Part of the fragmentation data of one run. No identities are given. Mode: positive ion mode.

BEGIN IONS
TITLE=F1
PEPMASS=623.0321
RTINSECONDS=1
125.9868 7
245.9333 5
269.9361 6
270.9810 8
289.9416 6
307.9629 5
329.9525 7
331.9519 13
333.9503 8
351.9579 11
393.9733 12
395.9643 11
411.9843 6
413.9778 15
415.9738 12
416.9791 6
455.9850 23
457.9819 7
475.9927 20
477.9886 38
494.0105 6
496.0020 8
540.0049 100
541.0052 20
558.0149 31
559.0110 6
621.3459 6
623.0317 97
END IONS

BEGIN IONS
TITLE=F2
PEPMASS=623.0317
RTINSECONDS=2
125.9898 7
245.9374 5
248.9780 5
265.9456 7
266.9272 5
269.9959 4
289.9417 11
291.9359 6
331.9510 8
351.9575 5
352.0284 6
353.9525 6
354.9394 5
373.9643 5
391.9668 5
393.9672 21
413.9763 7
415.9687 23
455.9865 16
475.9919 20
476.9951 6
477.9883 38
478.9883 7
537.4755 5
540.0043 100
541.0100 18
558.0145 27
623.0319 82
END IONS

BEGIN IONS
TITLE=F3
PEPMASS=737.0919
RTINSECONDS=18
116.0694 41
622.0276 100
623.0292 18
END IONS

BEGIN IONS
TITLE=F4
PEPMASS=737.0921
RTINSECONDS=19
116.0702 52
117.0730 7
622.0280 100
623.0316 21
624.0350 5
END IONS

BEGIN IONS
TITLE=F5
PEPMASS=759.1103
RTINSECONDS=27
103.0535 6
121.0637 42
122.0685 5
136.0614 6
138.0900 29
139.0931 6
175.1097 6
226.0437 8
478.9401 6
541.9175 6
622.0273 100
623.0266 19
624.0300 11
END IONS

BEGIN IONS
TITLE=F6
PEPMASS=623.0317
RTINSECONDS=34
123.9928 6
168.0028 6
248.9767 8
288.9325 5
290.9268 5
310.9341 5
329.9630 6
331.9512 13
333.9537 6
351.9598 9
353.9534 12
391.9735 5
393.9708 23
413.9741 12
415.9711 10
416.9531 5
455.9870 25
457.9811 10
475.9928 23
477.9852 40
478.9814 5
540.0056 100
541.0089 8
542.0201 6
558.0144 36
559.0131 7
602.0269 8
623.0306 89
END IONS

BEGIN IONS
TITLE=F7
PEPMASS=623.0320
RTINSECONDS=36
182.9723 7
186.9601 7
188.0053 7
206.9685 10
289.9416 11
291.9383 11
311.9508 7
331.9514 22
334.9287 7
351.9552 12
371.9673 6
393.9699 18
395.9619 9
411.9857 7
413.9806 13
415.9738 18
416.9476 8
455.9865 21
457.9897 16
475.9945 20
476.9980 7
477.9877 45
478.9820 8
540.0039 90
541.0034 10
558.0142 44
559.0258 7
623.0325 100
END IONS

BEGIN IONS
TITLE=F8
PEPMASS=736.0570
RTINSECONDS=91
112.9931 16
115.0368 28
132.9857 14
175.0362 9
183.0071 9
331.8087 7
452.9307 12
466.8278 14
471.9142 9
482.8070 7
488.7877 7
490.7807 9
499.7214 6
531.8121 6
544.9113 8
545.8862 9
552.8566 9
566.7834 7
584.9919 12
600.9029 7
614.0237 6
622.0284 8
626.7138 9
642.2614 12
644.0066 100
645.0173 18
649.7847 7
732.9610 7
END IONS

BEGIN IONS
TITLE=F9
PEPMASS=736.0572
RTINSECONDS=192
84.0450 11
86.0948 13
115.0383 10
130.9988 8
204.0872 9
293.0564 12
306.8721 7
377.0051 10
417.0989 7
452.7576 7
499.5395 11
511.0998 8
512.6785 11
552.8757 7
566.4384 9
573.9622 9
574.7006 9
605.8840 9
614.9456 9
623.7169 8
636.3307 10
638.2729 9
644.0076 100
644.1249 9
644.7630 8
645.0068 18
646.0142 9
648.4329 10
END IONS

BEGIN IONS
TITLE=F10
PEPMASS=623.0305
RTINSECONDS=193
125.9893 7
167.9968 7
245.9356 5
269.9980 5
274.9315 5
289.9417 6
291.9415 7
329.9557 7
331.9513 18
351.9634 6
375.9659 5
393.9676 12
395.9621 6
411.9770 5
413.9715 6
415.9722 14
416.9686 9
455.9844 13
457.9866 5
475.9913 9
477.9890 35
478.9831 9
494.0091 7
540.0057 100
541.0023 10
558.0154 31
559.0083 5
623.0311 67
END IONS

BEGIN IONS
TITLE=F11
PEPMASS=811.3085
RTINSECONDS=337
130.0767 6
158.0284 6
195.0591 6
204.9316 8
301.1428 9
355.0965 7
358.8486 9
409.1595 16
425.1335 100
425.2010 12
425.2297 8
426.1380 24
427.1370 11
428.1384 10
428.6719 6
474.5439 6
545.1160 7
567.8541 6
601.3031 6
616.2479 6
622.0154 6
646.7789 6
647.0013 6
663.0478 12
666.9797 5
685.9753 5
707.0812 5
801.1154 6
END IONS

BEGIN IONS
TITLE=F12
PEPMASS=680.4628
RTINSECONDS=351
140.1050 34
176.1241 22
177.1149 21
242.9329 25
273.1347 26
347.0732 23
380.1187 19
386.0990 21
391.0639 21
407.1191 30
416.7480 22
416.9608 29
435.0874 22
454.1855 22
457.2608 19
459.2950 22
469.1805 24
475.9955 28
479.9330 21
496.3411 18
510.4573 18
581.0294 21
586.1275 19
589.1442 23
620.4395 22
664.4405 24
677.3903 23
680.4597 100
END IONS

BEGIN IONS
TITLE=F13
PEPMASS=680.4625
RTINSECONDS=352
115.0353 20
115.0715 14
118.0872 14
200.1365 14
233.0465 15
287.1483 15
296.1548 15
302.9118 14
306.9315 15
306.9943 17
336.8871 11
395.0686 15
396.2668 16
405.0005 15
408.2234 14
432.8475 12
450.7890 17
453.2149 15
457.1168 16
483.7254 12
532.7715 11
557.5979 19
563.0187 19
572.3826 13
587.8186 13
596.0601 15
665.7332 13
680.4649 100
END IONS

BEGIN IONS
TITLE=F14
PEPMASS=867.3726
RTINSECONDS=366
437.1931 8
453.1672 100
454.1705 30
455.1674 10
456.1665 6
END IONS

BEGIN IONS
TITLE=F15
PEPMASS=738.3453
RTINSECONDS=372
155.0292 9
164.0042 9
184.0686 8
233.1680 7
257.8929 8
263.9295 10
277.1481 8
285.1510 8
324.1403 7
326.1486 7
338.0084 9
378.1181 7
385.2720 7
437.1920 100
437.2650 8
438.1328 14
438.1932 43
513.2826 9
522.9022 11
553.1243 9
554.8882 7
567.3054 8
589.8304 9
644.0069 20
644.0703 8
661.3297 8
661.9330 7
705.3228 9
END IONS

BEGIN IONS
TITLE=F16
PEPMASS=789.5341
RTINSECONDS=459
60.0641 12
86.9417 10
87.0445 16
98.9878 13
108.0406 9
124.9987 12
133.0827 10
148.1203 10
149.0217 10
184.0731 100
186.0940 13
261.1655 14
264.2555 10
265.2549 13
291.0045 10
315.2232 10
319.0287 11
544.3086 12
584.1945 9
586.5753 9
594.9632 10
605.5479 11
606.5661 10
644.0112 12
689.6454 13
689.6819 10
747.4235 9
787.6724 15
END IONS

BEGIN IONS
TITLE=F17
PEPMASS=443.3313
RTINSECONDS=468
102.0872 12
104.1036 10
109.1011 13
124.1201 11
139.0341 12
142.9476 10
163.1776 12
175.1099 8
180.9557 8
221.1158 10
255.9934 9
283.2576 20
284.2676 9
293.1517 15
299.0111 10
311.1914 11
312.2795 12
324.2947 10
340.3170 21
341.1942 12
341.3119 9
342.3270 9
347.1696 11
367.1887 10
371.1878 8
385.1700 11
439.4523 8
443.3340 100
END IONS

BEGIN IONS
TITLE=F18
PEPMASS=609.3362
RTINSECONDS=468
104.1016 8
124.9965 8
125.1277 8
141.0218 10
155.1057 12
184.0730 10
192.1024 12
198.1530 8
207.0286 12
229.1450 10
271.1507 7
311.2650 6
324.2625 7
341.3016 5
341.4154 7
352.2439 6
418.9727 5
445.7674 5
449.3294 6
467.3867 10
470.3784 7
494.5271 7
545.3480 9
551.0450 9
551.2503 8
594.3040 7
607.3676 9
609.3396 100
END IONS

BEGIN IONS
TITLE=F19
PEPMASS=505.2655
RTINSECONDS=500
50.9967 10
73.9437 11
81.0684 12
84.0778 15
88.9270 9
95.0793 9
107.0849 16
114.0501 12
120.0000 11
124.0736 11
124.1093 22
124.1423 15
136.0513 100
137.0427 11
138.0460 13
139.0481 8
155.0066 10
162.0672 11
252.9554 11
283.2671 11
290.1370 9
295.1325 10
362.9156 12
457.2651 9
502.3981 8
503.2816 10
503.3901 8
505.2601 10
END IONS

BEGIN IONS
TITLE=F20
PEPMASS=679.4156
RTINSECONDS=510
183.1059 4
184.0713 6
186.0749 4
190.9990 4
191.0622 4
253.0692 4
270.1335 4
275.0072 4
289.0003 6
321.2303 4
324.1908 6
325.2712 4
349.2245 4
351.1962 5
353.2220 4
353.2577 9
353.8353 5
415.1807 4
434.1982 4
436.1993 4
495.2632 4
537.5034 9
545.3571 4
546.3110 4
551.3246 5
643.2342 4
677.4020 10
679.4169 100
END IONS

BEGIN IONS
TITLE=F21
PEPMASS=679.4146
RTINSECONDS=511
142.0718 6
169.0264 5
180.8994 6
184.0713 17
256.9737 8
264.2649 6
268.1147 6
290.7025 6
324.1863 15
357.0955 6
360.2844 7
383.1281 7
425.2644 11
434.1920 6
459.1200 7
490.2495 8
495.2601 10
496.2711 8
528.2988 6
533.8953 6
551.3326 9
580.5289 5
607.3839 10
608.4085 9
663.4592 7
664.4401 5
677.4075 21
679.4143 100
END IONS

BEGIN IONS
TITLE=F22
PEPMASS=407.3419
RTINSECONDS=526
96.9182 7
123.1213 5
133.0892 11
134.0795 10
156.1374 9
181.1969 7
184.0726 58
185.0707 9
200.1424 7
203.1770 7
230.1787 6
264.2662 32
265.2681 6
274.0659 5
295.1877 8
322.1616 7
327.2231 9
341.0012 7
346.2967 9
362.3259 9
365.7318 7
368.3941 7
374.9206 8
389.3330 6
405.2010 8
405.3050 8
405.3330 6
407.3398 100
END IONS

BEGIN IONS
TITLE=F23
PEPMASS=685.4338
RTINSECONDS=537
45.9655 15
82.9441 14
118.0913 15
138.1307 13
151.0694 12
168.9644 11
175.1335 11
184.0713 22
184.1019 18
221.1748 14
242.2764 16
256.1459 11
278.2176 11
279.1169 14
284.2750 12
301.2035 15
343.1770 12
356.1984 11
365.3623 11
381.1812 13
427.3021 11
433.2813 14
437.2004 11
549.5012 12
570.9655 11
589.5252 11
618.4948 11
685.4321 100
END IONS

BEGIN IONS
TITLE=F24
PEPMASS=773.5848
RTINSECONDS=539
117.0933 12
129.0516 11
137.0581 12
138.1237 10
149.1309 11
157.1175 10
164.0116 21
183.7906 11
184.0732 100
186.0739 11
195.0013 13
289.1863 9
399.1168 11
429.2440 10
481.2099 12
499.1841 9
509.3396 13
533.3218 11
558.4379 10
564.4813 11
582.3749 11
601.5564 12
614.6351 11
616.4895 11
634.6119 12
649.0709 12
676.6508 15
773.5858 34
END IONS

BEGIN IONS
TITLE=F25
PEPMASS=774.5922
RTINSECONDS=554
136.1174 10
146.9061 10
165.1570 12
167.0323 8
184.0715 100
185.0712 8
219.1622 13
264.2695 27
281.1604 10
284.8524 10
308.2916 8
315.2872 8
335.6917 8
336.2601 8
392.1859 10
415.2301 10
461.2748 10
463.2023 9
587.4914 8
590.4633 9
619.5497 8
620.1287 9
631.4919 8
632.5718 9
633.5797 15
634.5737 9
635.6049 8
774.5970 33
END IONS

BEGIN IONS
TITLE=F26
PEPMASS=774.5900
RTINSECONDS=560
79.0515 10
84.0816 17
111.1143 11
123.1192 13
151.1579 15
152.1420 14
184.0727 100
185.0816 23
185.9887 12
204.0877 9
214.0264 16
220.1741 13
240.8559 10
243.9416 13
286.8288 12
307.1619 13
323.1473 10
355.1609 11
363.3333 10
369.3360 11
371.1159 14
394.1925 11
412.9893 10
451.3005 10
539.3817 12
634.5996 11
771.7227 11
774.5868 40
END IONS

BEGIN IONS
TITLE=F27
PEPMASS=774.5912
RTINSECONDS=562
110.1024 11
118.0938 13
126.0547 12
134.0634 11
146.8628 12
165.0217 12
183.9124 13
184.0734 100
184.1002 23
185.0783 22
195.0102 14
219.1740 17
220.1684 10
223.1339 14
247.2407 12
264.2682 20
270.2454 12
546.9427 12
574.5590 11
616.4959 10
629.5605 11
633.5898 11
634.5583 11
662.6192 10
675.2156 13
688.4155 16
772.5236 14
774.5884 18
END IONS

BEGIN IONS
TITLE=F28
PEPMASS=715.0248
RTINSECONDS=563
115.0738 13
117.0333 14
117.0930 18
157.1204 13
175.1300 21
177.1127 13
184.0722 100
186.1243 24
198.0499 12
215.1485 24
216.1429 14
224.1238 12
233.1735 20
239.2481 14
247.1157 13
256.8216 14
291.2155 25
323.1437 13
362.0574 12
387.3157 15
482.3193 13
497.6630 12
546.3663 12
547.3054 13
575.5052 37
576.5050 23
577.5228 94
578.5190 27
END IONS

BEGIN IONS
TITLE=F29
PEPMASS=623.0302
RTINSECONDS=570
184.0657 10
186.9628 11
196.0098 8
264.2667 40
269.9310 9
288.9904 9
289.9401 12
329.9572 11
331.9502 12
332.9356 8
333.9496 10
351.9578 11
354.9342 11
391.9691 8
393.9668 23
413.9775 17
417.9561 9
455.9822 22
457.9748 12
475.9922 36
477.9885 47
478.9932 9
540.0032 100
541.0079 15
558.0170 31
559.0096 8
602.0187 9
623.0334 94
END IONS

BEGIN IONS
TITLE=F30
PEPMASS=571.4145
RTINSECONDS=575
95.0833 12
111.0596 8
111.0743 12
149.1334 12
191.0679 14
203.0833 17
203.1088 11
210.0804 10
218.1962 11
244.8424 8
259.1649 11
279.1836 9
284.2954 14
312.3113 11
367.3108 9
403.2025 9
428.3963 8
429.2690 12
445.1761 9
459.2817 13
473.3712 9
543.2706 11
543.3539 8
568.4039 11
568.5721 12
569.3263 12
569.3787 10
571.4189 100
END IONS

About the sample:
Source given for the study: Homo sapiens
Mass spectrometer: maXis
Preparation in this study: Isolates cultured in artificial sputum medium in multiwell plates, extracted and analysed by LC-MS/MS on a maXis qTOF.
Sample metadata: medium: artificial sputum medium; material: culture
Title: CF Strains ASM Media
Accession: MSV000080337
